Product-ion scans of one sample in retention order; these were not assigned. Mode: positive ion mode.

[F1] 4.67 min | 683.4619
m/z 279.1141 <2> 500.4400 <8> 510.1856 <7> 511.1923 <14> 566.2466 <6> 567.2526 <13> 621.2974 <2> 622.3127 <16> 623.3143 <100> 624.4330 <16> 643.2826 <4>.

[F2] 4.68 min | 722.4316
m/z 101.1080 <1> 102.1284 <18> 509.1816 <2> 565.2499 <1> 621.3101 <28> 722.4272 <100>.

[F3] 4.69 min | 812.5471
m/z 184.0727 <10> 191.1499 <1> 574.4802 <1> 643.2834 <3> 753.4824 <1> 794.5225 <2> 794.5502 <3> 794.5779 <11> 795.4158 <2> 809.9974 <2> 812.5429 <100>.

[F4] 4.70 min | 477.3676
m/z 59.0626 <20> 133.0848 <10> 279.1137 <8> 335.1653 <35> 361.0975 <10> 417.1396 <10> 417.1636 <33> 417.2924 <3> 445.3705 <4> 477.3675 <100>.

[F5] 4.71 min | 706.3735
m/z 86.0724 <14> 86.0976 <4> 431.0795 <3> 621.2918 <4> 646.2844 <15> 671.4090 <7> 706.3792 <100>.

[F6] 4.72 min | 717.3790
m/z 97.0774 <26> 184.0747 <8> 621.3041 <1> 643.2897 <1> 717.3779 <100>.

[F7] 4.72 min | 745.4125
m/z 123.0900 <4> 125.0736 <4> 125.1076 <84> 184.0705 <9> 219.1740 <7> 643.2647 <8> 643.2979 <8> 644.2853 <46> 644.3246 <8> 745.4131 <100>.

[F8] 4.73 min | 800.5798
m/z 184.0726 <19> 782.5620 <100> 800.5743 <90>.

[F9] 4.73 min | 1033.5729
m/z 413.2637 <38> 643.2904 <77> 1033.5657 <100>.

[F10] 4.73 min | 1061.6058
m/z 441.2961 <32> 643.2912 <68> 1043.5795 <2> 1061.5964 <100>.

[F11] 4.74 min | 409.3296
m/z 71.0884 <7> 113.1339 <4> 149.0249 <56> 150.0261 <45> 165.0866 <6> 177.0840 <3> 179.1051 <7> 191.1013 <3> 205.1286 <4> 209.1159 <4> 229.1591 <6> 251.1599 <3> 262.1537 <4> 280.1674 <6> 321.2542 <2> 335.2823 <2> 391.3473 <5> 392.2693 <2> 392.2849 <11> 392.3010 <44> 409.3306 <100>.

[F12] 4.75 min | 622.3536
m/z 215.1431 <3> 216.1459 <3> 223.0516 <15> 224.0543 <8> 241.0627 <2> 271.2059 <9> 272.2081 <11> 279.1136 <14> 280.1183 <11> 335.1770 <13> 336.1813 <17> 397.0619 <4> 398.0656 <4> 433.1522 <3> 434.1567 <5> 453.1212 <14> 454.1262 <23> 509.1857 <35> 510.1889 <100> 565.2414 <17> 566.2513 <82> 620.3342 <3>.

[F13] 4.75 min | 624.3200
m/z 216.1484 <1> 217.1424 <1> 218.1485 <1> 223.0549 <2> 224.0577 <2> 225.0474 <1> 271.2112 <1> 272.2130 <2> 273.2061 <1> 274.2141 <1> 279.1110 <1> 280.1267 <1> 281.1270 <1> 282.1382 <1> 336.1814 <3> 337.1851 <2> 398.0494 <1> 436.1460 <1> 454.1222 <1> 455.1297 <2> 456.1259 <3> 510.1921 <4> 511.1890 <10> 512.1881 <11> 566.2459 <1> 567.2545 <4> 568.2553 <13> 624.3197 <100>.

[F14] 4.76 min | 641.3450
m/z 456.1300 <2> 510.1868 <2> 511.1926 <7> 512.1937 <14> 567.2556 <5> 568.2524 <14> 623.3152 <7> 624.3185 <100> 641.3422 <23>.

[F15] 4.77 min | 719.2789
m/z 99.0960 <2> 184.0738 <19> 301.1453 <1> 367.1029 <2> 441.2805 <1> 441.2987 <2> 441.3130 <1> 451.1419 <1> 463.3072 <1> 547.1240 <1> 659.2321 <2> 659.2567 <1> 659.2802 <1> 659.3129 <2> 701.5711 <2> 719.2776 <100>.

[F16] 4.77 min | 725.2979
m/z 624.3297 <4> 643.2894 <100> 668.1871 <2> 683.2189 <3> 684.2295 <15> 725.2975 <55>.

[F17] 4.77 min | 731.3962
m/z 111.0922 <100> 414.2932 <4> 621.3075 <5> 713.4502 <2> 713.4804 <34> 713.5143 <10> 714.5685 <7>.

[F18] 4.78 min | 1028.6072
m/z 391.2806 <2> 509.1837 <4> 565.2430 <6> 621.3087 <100> 638.3351 <39> 1028.6141 <14>.

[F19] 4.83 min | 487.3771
m/z 59.0651 <1> 95.0893 <1> 97.0766 <1> 139.1436 <1> 151.0730 <3> 163.0750 <1> 165.0914 <9> 175.0764 <3> 175.1115 <2> 177.0907 <3> 188.0807 <1> 189.0921 <3> 189.1323 <2> 191.1088 <4> 203.1046 <13> 205.1176 <3> 217.1158 <2> 217.1267 <1> 231.1434 <6> 245.1529 <2> 273.1831 <1> 301.2238 <1> 366.9978 <1> 409.3399 <2> 412.3425 <1> 427.3588 <42> 445.3684 <25> 487.3829 <100>.

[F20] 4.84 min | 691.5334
m/z 71.0623 <2> 184.0734 <22> 301.1415 <25> 413.2662 <81> 691.5389 <100>.

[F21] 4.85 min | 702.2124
m/z 147.0644 <1> 149.0448 <1> 184.0712 <4> 207.0364 <1> 223.0636 <7> 267.0022 <6> 281.0511 <10> 297.0846 <10> 315.0957 <4> 324.9777 <1> 341.0159 <12> 355.0701 <38> 371.1016 <38> 371.1292 <2> 415.0264 <2> 429.0885 <24> 445.1223 <38> 463.1266 <3> 519.1485 <3> 643.2919 <4> 644.3023 <7> 651.1398 <1> 667.1642 <8> 667.2017 <3> 685.1705 <2> 702.2101 <100>.

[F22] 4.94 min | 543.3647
m/z 235.0237 <2> 428.3601 <12> 428.3860 <5> 508.3431 <5> 510.3686 <100> 543.3694 <36>.

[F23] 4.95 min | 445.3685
m/z 109.0745 <2> 137.0554 <3> 139.0759 <3> 163.1131 <3> 165.0890 <3> 175.1184 <3> 177.0878 <2> 179.1103 <4> 189.1248 <2> 193.1256 <2> 203.1078 <5> 207.1356 <2> 219.1232 <3> 221.1514 <2> 235.1650 <2> 277.2153 <3> 319.2356 <2> 333.2471 <3> 347.2557 <2> 371.2923 <2> 385.3484 <12> 399.3496 <7> 399.3747 <6> 403.3554 <8> 417.3669 <19> 427.3651 <7> 428.3673 <20> 445.3693 <100>.

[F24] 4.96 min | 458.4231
m/z 59.0611 <6> 95.0829 <3> 129.0565 <5> 156.1379 <12> 174.1404 <4> 174.1517 <12> 303.3038 <7> 315.1847 <18> 325.3090 <100> 423.3328 <6> 423.3669 <6> 423.3915 <32> 441.3164 <22> 441.3903 <17> 441.4243 <7>.

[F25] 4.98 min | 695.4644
m/z 71.0613 <9> 74.0973 <2> 415.2729 <2> 579.5394 <5> 580.5343 <100> 584.1825 <2> 635.3169 <3>.

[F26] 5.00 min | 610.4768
m/z 165.0901 <12> 185.0735 <2> 431.3894 <100> 593.4218 <6> 593.4613 <4> 610.4776 <77>.

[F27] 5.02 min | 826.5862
m/z 184.0732 <15> 767.5135 <2> 808.5801 <100> 826.5875 <94>.

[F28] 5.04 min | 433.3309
m/z 57.0734 <2> 71.0894 <10> 85.1014 <12> 121.0253 <1> 127.1454 <6> 141.1621 <4> 149.0220 <37> 275.1664 <9> 289.1826 <4> 293.1697 <2> 307.1942 <1> 416.2101 <9> 416.2451 <7> 433.3276 <100>.

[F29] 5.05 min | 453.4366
m/z 59.0641 <15> 59.0766 <4> 163.1451 <4> 239.1473 <13> 352.3588 <21> 453.4348 <100>.

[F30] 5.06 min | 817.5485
m/z 163.1124 <3> 184.0714 <2> 203.1376 <1> 219.1740 <15> 346.1850 <1> 364.1761 <1> 364.1914 <3> 470.2300 <8> 470.2600 <2> 503.2929 <1> 526.2916 <8> 538.2836 <1> 576.2541 <1> 576.2817 <3> 582.3505 <2> 632.3312 <10> 688.3948 <36> 697.5215 <2> 713.4923 <5> 744.4307 <2> 744.4601 <14> 757.5195 <1> 757.5507 <3> 800.4993 <3> 800.5309 <7> 814.9321 <1> 817.5489 <100>.

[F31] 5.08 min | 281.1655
m/z 84.0845 <4> 121.0326 <3> 122.0279 <4> 149.0230 <55> 150.0265 <75> 151.0274 <100> 161.0278 <2> 198.0910 <2> 205.0896 <3> 206.0893 <9> 207.0927 <19> 281.1634 <34>.

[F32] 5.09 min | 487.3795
m/z 85.1008 <1> 149.0989 <14> 159.1171 <2> 165.0928 <13> 175.0702 <3> 175.1137 <2> 203.1038 <35> 219.1440 <4> 231.1380 <7> 417.1511 <27> 426.0076 <7> 427.3554 <41> 445.3442 <8> 445.3658 <8> 445.3762 <23> 470.4212 <3> 487.3756 <100>.

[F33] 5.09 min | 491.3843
m/z 59.0610 <15> 59.0711 <3> 101.1084 <4> 474.3047 <2> 491.3805 <100>.

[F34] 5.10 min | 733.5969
m/z 184.0720 <19> 675.5430 <100> 733.5970 <23>.

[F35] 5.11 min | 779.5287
m/z 184.0716 <6> 413.2812 <1> 514.4515 <5> 514.4852 <1> 638.4540 <17> 697.4723 <4> 697.5290 <58> 779.5310 <100>.

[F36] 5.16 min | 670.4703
m/z 88.1116 <3> 119.0870 <11> 123.1145 <2> 239.2366 <11> 301.1402 <5> 355.2883 <4> 367.2845 <7> 385.2962 <31> 385.3339 <2> 392.2579 <2> 477.4635 <5> 501.3544 <22> 519.3397 <4> 519.3630 <26> 519.3963 <10> 533.4689 <10> 533.5003 <4> 535.4319 <5> 617.5120 <6> 621.4529 <5> 629.1882 <2> 635.4462 <4> 635.5045 <6> 653.4014 <7> 653.4461 <82> 653.5129 <4> 653.5373 <3> 670.4759 <100>.

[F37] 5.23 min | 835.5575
m/z 184.0708 <1> 219.1735 <6> 236.2372 <1> 264.2661 <1> 308.1202 <5> 336.1887 <2> 364.1845 <12> 474.4706 <1> 492.4691 <1> 492.4923 <1> 493.4777 <6> 510.4992 <1> 511.4921 <1> 526.2921 <5> 582.3525 <7> 688.4024 <3> 744.4481 <1> 744.4847 <1> 775.4838 <4> 776.4955 <1> 799.5428 <1> 800.5307 <1> 817.5826 <12> 832.8702 <1> 835.5613 <100>.

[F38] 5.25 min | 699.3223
m/z 184.0736 <100> 516.4677 <79> 639.4484 <10> 640.4339 <29> 664.4814 <20>.

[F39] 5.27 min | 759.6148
m/z 184.0728 <18> 701.5569 <100> 759.6073 <20>.

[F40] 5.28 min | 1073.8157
m/z 540.4799 <5> 664.4652 <15> 723.5413 <100> 724.5410 <4> 1073.8107 <59>.

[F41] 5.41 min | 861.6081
m/z 184.0742 <2> 262.2555 <4> 263.2538 <2> 264.2733 <3> 413.2605 <3> 414.2701 <2> 501.4893 <2> 518.4891 <8> 518.5114 <2> 519.4960 <27> 536.5152 <2> 537.4977 <4> 537.5198 <2> 599.4941 <2> 600.5028 <5> 601.5063 <13> 681.5427 <2> 711.5532 <3> 774.5618 <10> 801.5456 <4> 802.5549 <3> 803.5440 <4> 803.5799 <3> 803.6231 <6> 803.6760 <1> 804.5523 <3> 843.6025 <47> 861.6080 <100>.

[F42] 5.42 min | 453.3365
m/z 59.0635 <1> 102.1282 <1> 187.0357 <16> 453.3360 <100>.

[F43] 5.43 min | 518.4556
m/z 88.1116 <25> 381.2899 <24> 431.3708 <7> 518.4587 <100>.

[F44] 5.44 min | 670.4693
m/z 119.0861 <13> 413.3238 <3> 533.3768 <3> 653.4333 <100> 670.4684 <55>.

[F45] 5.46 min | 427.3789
m/z 59.0630 <2> 185.1157 <46> 315.2560 <19> 392.3879 <14> 410.3849 <19> 410.4037 <33> 427.3738 <100>.

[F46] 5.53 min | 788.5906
m/z 184.0715 <12> 730.5362 <100> 788.5850 <30>.

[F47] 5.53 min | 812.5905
m/z 184.0733 <9> 752.5225 <5> 754.5342 <100> 794.5861 <2> 794.6163 <4> 812.5912 <36>.

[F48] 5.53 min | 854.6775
m/z 113.1331 <10> 149.0256 <17> 184.0723 <59> 279.1555 <10> 319.1994 <9> 391.2751 <23> 391.2912 <20> 429.3810 <13> 447.3784 <3> 576.5087 <12> 577.5186 <28> 580.3632 <3> 730.5157 <17> 754.5397 <15> 796.5571 <10> 836.5958 <100> 836.6223 <14> 836.6418 <38> 837.5046 <7> 837.5618 <18>.

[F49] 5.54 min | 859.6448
m/z 184.0696 <7> 413.2660 <100> 469.3036 <5> 469.3274 <11> 469.3545 <4> 599.5197 <5> 676.5331 <4> 752.5224 <7> 753.5294 <3> 777.5171 <8> 777.5532 <6>.

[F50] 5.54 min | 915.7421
m/z 469.3079 <15> 469.3306 <19> 469.3597 <100> 469.4045 <5> 855.4905 <7> 915.7367 <70>.

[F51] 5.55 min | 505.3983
m/z 59.0628 <17> 59.0779 <2> 219.1690 <3> 361.2841 <1> 427.3544 <2> 445.3663 <4> 505.4014 <100>.

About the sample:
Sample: run type: pooled QC; method: positive mode QTOF lipidomics
Data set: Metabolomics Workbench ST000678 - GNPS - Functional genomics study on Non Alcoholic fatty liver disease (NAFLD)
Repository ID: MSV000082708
